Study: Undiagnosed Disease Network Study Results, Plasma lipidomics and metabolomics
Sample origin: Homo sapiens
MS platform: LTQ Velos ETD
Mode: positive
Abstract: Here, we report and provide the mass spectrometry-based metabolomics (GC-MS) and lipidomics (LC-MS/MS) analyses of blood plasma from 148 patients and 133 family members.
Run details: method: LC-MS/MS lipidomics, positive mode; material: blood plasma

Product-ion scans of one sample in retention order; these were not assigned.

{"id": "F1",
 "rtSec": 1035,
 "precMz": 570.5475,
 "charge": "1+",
 "mzs": [123.155, 135.060, 137.126, 215.104, 225.183, 271.259, 272.279, 283.330, 299.330, 311.302, 328.350, 371.242, 512.433, 535.489, 552.343, 553.436, 561.775],
 "intensities": [5.2, 6.6, 4.2, 9.1, 44.3, 7.9, 100.0, 6.6, 5.0, 20.7, 14.5, 9.8, 4.4, 7.7, 17.2, 82.5, 4.2]}

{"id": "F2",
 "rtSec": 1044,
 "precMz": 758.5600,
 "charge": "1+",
 "mzs": [184.067, 185.051, 186.049],
 "intensities": [100.0, 20.7, 4.6]}

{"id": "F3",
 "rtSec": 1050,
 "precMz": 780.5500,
 "mzs": [184.036, 596.500, 597.461, 719.580, 720.514, 721.480],
 "intensities": [100.0, 11.1, 3.5, 8.6, 82.2, 25.2]}

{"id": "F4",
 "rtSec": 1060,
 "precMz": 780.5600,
 "mzs": [184.019, 596.507, 597.568, 719.745, 720.529, 721.494],
 "intensities": [38.2, 13.5, 4.8, 13.2, 100.0, 36.3]}

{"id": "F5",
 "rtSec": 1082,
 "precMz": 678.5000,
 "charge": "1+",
 "mzs": [95.086, 97.101, 109.101, 121.101, 133.087, 184.074, 210.194, 247.203, 291.234, 311.296, 407.160, 451.222, 535.472, 536.477, 537.480, 678.496],
 "intensities": [4.7, 4.1, 3.3, 3.8, 3.5, 46.0, 3.7, 3.2, 3.1, 8.1, 6.1, 3.4, 12.2, 12.8, 100.0, 10.4]}

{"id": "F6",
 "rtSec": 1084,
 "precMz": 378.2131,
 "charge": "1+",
 "mzs": [97.131, 99.121, 101.126, 109.151, 111.130, 113.102, 115.126, 123.079, 155.164, 157.057, 195.228, 248.238, 290.284, 318.308, 332.219, 343.092, 360.147, 361.170],
 "intensities": [37.8, 32.3, 16.9, 13.8, 20.0, 17.9, 33.3, 20.3, 13.9, 46.9, 16.2, 39.8, 19.7, 20.3, 10.5, 39.0, 100.0, 96.0]}

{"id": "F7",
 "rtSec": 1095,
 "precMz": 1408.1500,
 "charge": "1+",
 "mzs": [686.642, 703.746, 704.633, 705.588, 717.678, 718.677, 886.792, 887.729, 888.677],
 "intensities": [3.2, 85.6, 100.0, 18.3, 3.5, 4.0, 56.9, 76.8, 18.5]}

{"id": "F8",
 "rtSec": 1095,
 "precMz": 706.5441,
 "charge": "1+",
 "mzs": [184.044, 185.067, 186.093],
 "intensities": [100.0, 18.2, 10.1]}

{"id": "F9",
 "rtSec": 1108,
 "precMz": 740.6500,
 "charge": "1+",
 "mzs": [184.088, 185.071, 186.067, 599.564, 710.852, 721.746, 722.757],
 "intensities": [100.0, 23.4, 8.0, 5.6, 15.9, 5.1, 13.1]}

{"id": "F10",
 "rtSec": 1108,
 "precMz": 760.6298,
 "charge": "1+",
 "mzs": [146.982, 184.074, 577.565, 578.568, 701.558, 702.563, 760.632],
 "intensities": [11.6, 4.4, 100.0, 14.2, 49.4, 7.6, 4.0]}

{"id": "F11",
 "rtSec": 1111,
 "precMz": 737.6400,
 "mzs": [184.061, 678.554, 719.722],
 "intensities": [100.0, 3.3, 13.8]}

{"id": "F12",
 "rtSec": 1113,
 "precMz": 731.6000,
 "mzs": [184.074, 185.077, 186.078],
 "intensities": [100.0, 25.2, 10.7]}
